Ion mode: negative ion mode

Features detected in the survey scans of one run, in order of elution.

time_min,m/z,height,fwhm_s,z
16.15,589.465,2.0e1,5,-
16.15,535.439,1.9e1,7,-
16.15,625.486,1.8e1,4,-
16.15,249.149,1.7e1,4,-
16.16,492.107,4.8e1,9,-
16.16,743.497,4.1e1,9,-
16.16,860.595,2.7e1,7,-
16.16,293.181,2.6e1,7,-
16.16,836.398,2.5e1,6,-
16.16,469.321,2.2e1,6,-
16.16,862.621,2.2e1,4,-
16.16,839.381,2.1e1,4,-
16.16,277.144,1.7e1,6,-
16.17,705.488,6.2e1,9,-
16.17,144.923,3.5e1,19,-
16.17,466.345,3.5e1,11,-
16.17,693.511,3.4e1,7,-
16.17,708.536,2.5e1,2,-
16.17,791.539,2.0e1,5,-
16.17,832.363,1.5e1,6,-
16.18,406.274,6.8e1,11,-
16.18,861.604,4.3e1,5,-
16.18,712.336,1.9e1,8,-
16.18,234.820,1.8e1,6,-
16.18,264.165,1.6e1,8,-
16.19,701.518,5.0e1,11,-
16.19,695.500,4.1e1,10,-
16.19,777.430,3.4e1,4,-
16.19,643.450,2.8e1,4,-
16.19,759.520,2.0e1,4,-
16.19,114.937,1.6e1,6,-
16.19,494.111,4.0e1,4,-
16.19,321.216,3.3e1,9,-
16.19,867.598,3.2e1,5,-
16.19,830.386,1.8e1,4,-
16.20,807.376,3.2e1,6,-
16.20,753.536,2.3e1,8,-
16.21,728.520,3.8e1,5,-
16.21,794.376,3.3e1,7,-
16.21,802.414,1.6e1,7,-
16.22,543.442,5.3e1,7,-
16.22,613.452,4.9e1,7,-
16.22,766.431,3.2e1,7,-
16.22,1421.944,2.9e1,7,-
16.22,708.334,1.8e1,6,-
16.22,454.350,1.5e1,6,-
16.22,760.569,1.5e1,6,-
16.23,859.578,4.1e1,7,-
16.23,125.903,3.7e1,5,-
16.23,873.609,2.7e1,6,-
16.23,178.839,2.0e1,5,-
16.24,725.525,4.2e1,10,-
16.24,776.414,3.4e1,4,-
16.24,844.600,2.6e1,5,-
16.24,710.316,2.2e1,4,-
16.25,496.110,2.2e1,3,-
16.25,761.522,1.9e1,6,-
16.26,509.334,5.7e1,5,-
16.26,223.805,4.8e1,5,-
16.26,225.797,3.9e1,14,-
16.26,707.526,3.5e1,4,-
16.26,101.932,3.0e1,13,-
16.27,221.840,6.0e1,9,-
16.27,164.838,5.7e1,7,-
16.27,701.502,4.6e1,11,-
16.27,576.442,4.0e1,5,-
16.27,875.598,2.2e1,6,-
16.28,784.404,4.2e1,5,-
16.28,710.331,2.0e1,8,-
16.28,765.423,1.3e1,4,-
16.29,728.524,3.6e1,5,-
16.29,588.428,2.7e1,4,-
16.29,155.867,1.6e1,8,-
16.30,453.334,6.6e1,3,-
16.30,695.516,5.0e1,3,-
16.30,492.103,3.1e1,5,-
16.30,820.606,2.7e1,5,-
16.30,833.596,2.5e1,6,-
16.30,822.394,2.2e1,5,-
16.30,847.352,5.7e1,6,-
16.30,843.598,4.1e1,11,-
16.30,125.896,3.4e1,5,-
16.30,696.508,2.9e1,4,-
16.31,630.394,5.5e1,12,-
16.31,971.484,4.9e1,4,-
16.31,125.899,3.6e1,16,-
16.31,670.334,2.5e1,9,-
16.32,496.336,6.0e1,7,-
16.32,494.105,3.8e1,15,-
16.32,778.441,3.2e1,5,-
16.32,725.537,3.0e1,7,-
16.32,339.200,2.9e1,4,-
16.32,779.404,2.7e1,3,-
16.32,573.950,1.8e1,5,-
16.33,787.550,5.2e1,4,-
16.33,973.487,3.8e1,11,-
16.33,794.399,3.8e1,7,-
16.33,153.871,2.7e1,11,-
16.33,531.467,1.9e1,6,-
16.34,740.344,3.5e1,4,-
